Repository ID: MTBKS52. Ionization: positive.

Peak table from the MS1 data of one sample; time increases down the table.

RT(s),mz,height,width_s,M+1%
965,603.523,3.8e1,6,-
965,720.683,2.4e1,6,-
965,745.630,1.6e1,5,-
966,676.611,4.9e1,5,-
966,678.632,4.8e1,4,-
966,546.464,3.6e1,13,-
966,611.579,3.0e1,6,-
966,229.131,2.6e1,6,-
966,532.441,2.4e1,7,-
966,685.583,1.9e1,4,-
966,497.446,1.5e1,3,-
966,624.592,6.4e1,15,-
966,588.493,6.0e1,6,-
966,540.516,5.3e1,8,-
966,706.638,4.4e1,5,-
966,651.601,3.9e1,3,-
966,653.612,2.5e1,8,-
966,511.469,2.0e1,5,-
966,182.190,2.0e1,3,-
966,712.625,1.7e1,3,-
967,596.564,6.1e1,4,-
967,676.625,4.6e1,7,-
967,663.606,4.1e1,7,-
967,647.569,3.8e1,8,-
967,704.631,3.2e1,3,-
967,684.596,3.1e1,2,-
967,713.596,1.4e1,3,-
967,508.452,4.2e1,5,-
967,496.451,3.6e1,9,-
967,587.474,3.5e1,6,-
967,586.492,3.5e1,5,-
967,583.547,3.3e1,3,-
967,659.556,3.2e1,3,-
967,643.546,2.9e1,3,-
967,708.653,2.8e1,4,-
967,615.377,1.7e1,4,-
968,632.552,7.0e1,4,-
968,652.613,6.3e1,13,-
968,510.466,5.3e1,27,-
968,441.282,4.8e1,7,-
